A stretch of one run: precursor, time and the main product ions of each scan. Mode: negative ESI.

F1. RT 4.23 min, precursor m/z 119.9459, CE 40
m/z,intensity
61.987,100
76.963,18
92.959,76
93.959,9
94.028,11

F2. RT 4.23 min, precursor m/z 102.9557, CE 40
m/z,intensity
80.068,88
92.959,100

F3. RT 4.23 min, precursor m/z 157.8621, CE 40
m/z,intensity
61.987,31
70.998,10
86.993,19
100.933,2
102.988,32
114.988,17
122.893,2
125.872,8
127.870,3
130.983,100
131.984,8
157.863,11

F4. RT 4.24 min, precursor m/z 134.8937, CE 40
m/z,intensity
92.024,21
99.925,6
134.893,100

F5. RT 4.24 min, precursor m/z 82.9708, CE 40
m/z,intensity
53.909,83
54.963,89
58.055,75
79.996,80
80.076,100

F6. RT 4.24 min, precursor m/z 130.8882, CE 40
m/z,intensity
58.005,1
58.998,1
102.988,6
115.921,1
130.888,100

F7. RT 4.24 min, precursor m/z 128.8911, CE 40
m/z,intensity
61.987,2
102.987,4
128.891,100

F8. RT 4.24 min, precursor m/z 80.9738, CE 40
m/z,intensity
50.523,92
56.789,97
77.442,100

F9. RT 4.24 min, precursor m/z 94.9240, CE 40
m/z,intensity
78.958,100
79.956,9
94.924,49

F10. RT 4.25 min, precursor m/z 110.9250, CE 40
m/z,intensity
110.925,100
111.019,78

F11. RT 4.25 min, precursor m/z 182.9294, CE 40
m/z,intensity
61.987,100
146.970,3
182.930,51

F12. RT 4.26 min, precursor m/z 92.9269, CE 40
m/z,intensity
92.927,100

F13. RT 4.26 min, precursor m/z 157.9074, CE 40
m/z,intensity
61.987,33
70.998,11
86.993,20
102.988,33
103.989,2
114.988,19
115.920,2
125.872,6
127.869,3
130.983,100
131.984,6
157.907,25

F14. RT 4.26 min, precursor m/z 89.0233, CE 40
m/z,intensity
63.069,1
71.013,3
87.008,2
89.023,100

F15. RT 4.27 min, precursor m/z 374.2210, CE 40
m/z,intensity
51.885,44
79.502,48
121.745,47
157.157,56
157.672,49
216.517,67
303.114,100

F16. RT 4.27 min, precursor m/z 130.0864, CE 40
m/z,intensity
102.988,27
130.086,100

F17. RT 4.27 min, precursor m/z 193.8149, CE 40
m/z,intensity
61.987,2
158.846,10
160.841,100
193.815,4

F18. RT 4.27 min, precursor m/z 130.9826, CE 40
m/z,intensity
102.988,100
115.919,42

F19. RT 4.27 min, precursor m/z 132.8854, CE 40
m/z,intensity
50.998,4
72.975,4
92.024,17
115.920,6
132.885,100

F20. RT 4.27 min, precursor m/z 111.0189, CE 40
m/z,intensity
60.327,14
111.018,100

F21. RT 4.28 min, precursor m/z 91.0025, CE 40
m/z,intensity
52.942,79
80.042,100
85.002,91

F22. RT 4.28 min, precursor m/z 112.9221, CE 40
m/z,intensity
68.995,14
102.988,25
109.141,13
112.922,100

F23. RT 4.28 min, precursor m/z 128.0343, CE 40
m/z,intensity
61.987,11
71.991,9
128.035,100

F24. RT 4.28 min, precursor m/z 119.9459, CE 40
m/z,intensity
61.987,100
92.959,46

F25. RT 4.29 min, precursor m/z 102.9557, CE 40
m/z,intensity
52.286,49
60.273,48
62.655,59
76.963,55
92.959,100

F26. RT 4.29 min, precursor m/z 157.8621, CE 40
m/z,intensity
61.987,32
70.998,11
86.993,19
100.932,2
102.988,30
114.988,19
115.920,2
122.894,2
125.872,6
127.870,3
130.983,100
131.984,6
157.863,11

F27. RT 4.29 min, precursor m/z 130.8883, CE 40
m/z,intensity
102.988,7
103.989,2
130.888,100

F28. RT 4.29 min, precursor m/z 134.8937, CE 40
m/z,intensity
92.025,18
99.924,4
134.893,100

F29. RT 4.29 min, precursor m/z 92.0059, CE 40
m/z,intensity
66.523,91
80.143,100

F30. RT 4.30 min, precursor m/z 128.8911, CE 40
m/z,intensity
60.107,1
80.135,1
102.987,4
128.891,100

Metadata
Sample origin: Homo sapiens
Mass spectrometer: Thermo Q Exactive HF-X Orbitrap
Sample: material: gastric cancer cells; method: negative ion mode; strain: SNU-668 Erastin-resistant; genotype: ESRP1 knockdown (shRNA); sample source: siESRP1_1; chromatography: Reversed phase; ACQUITY UPLC HSS T3 (100 x 2.1 mm, 1.8 µm)
Dataset: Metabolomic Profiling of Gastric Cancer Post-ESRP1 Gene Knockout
